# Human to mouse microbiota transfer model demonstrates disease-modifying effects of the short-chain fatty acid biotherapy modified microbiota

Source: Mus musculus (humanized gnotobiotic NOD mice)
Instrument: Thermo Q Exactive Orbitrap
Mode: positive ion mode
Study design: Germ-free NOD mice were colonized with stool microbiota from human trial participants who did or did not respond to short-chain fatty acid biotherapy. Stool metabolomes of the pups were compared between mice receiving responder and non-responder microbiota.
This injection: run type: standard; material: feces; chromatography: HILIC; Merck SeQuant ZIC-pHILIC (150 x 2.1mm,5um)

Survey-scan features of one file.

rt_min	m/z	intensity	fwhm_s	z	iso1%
0.15	86.097	7.9e5	10	-	-
0.33	86.097	6.6e5	8	-	-
2.24	98.071	1.0e6	4	-	-
2.24	101.071	6.6e5	4	-	-
2.24	112.087	6.0e5	4	-	-
3.18	98.071	7.7e5	4	-	-
3.18	628.195	6.5e5	17	1	61
3.20	462.147	3.0e6	20	1	40
3.20	536.167	9.1e5	16	1	43
3.23	445.121	8.6e5	20	1	43
3.24	554.176	8.6e5	18	1	47
3.29	391.285	1.1e6	33	1	30
3.29	480.158	8.3e5	20	1	44
3.32	379.238	1.0e6	27	1	29
3.36	406.139	1.3e6	25	-	-
3.37	371.102	9.1e5	26	1	35
3.39	338.342	1.5e7	26	1	24
3.39	389.112	2.8e6	26	1	37
3.39	430.244	1.1e6	27	-	-
3.42	310.311	1.4e6	30	-	-
3.45	334.117	8.7e5	25	-	-
3.48	297.083	3.4e6	28	-	-
3.48	306.301	1.2e6	28	1	22
3.48	325.238	7.6e5	21	1	18
3.48	267.172	6.0e5	25	-	-
3.50	332.120	5.8e6	26	-	-
3.50	315.093	1.9e6	26	-	-
3.50	336.327	1.2e6	29	1	29
3.50	279.232	8.1e5	19	1	19
3.51	279.159	4.0e6	27	1	17
3.51	282.280	3.9e6	30	1	21
3.51	303.290	2.8e6	29	1	19
3.51	320.316	1.5e6	27	1	28
3.51	277.180	9.1e5	22	-	-
3.51	322.078	6.6e5	30	1	29
3.51	299.080	6.0e5	26	-	-
3.54	248.059	1.4e6	30	-	-
3.56	333.121	1.6e6	26	-	-
3.56	458.235	9.7e5	27	1	30
3.56	298.083	9.5e5	26	-	-
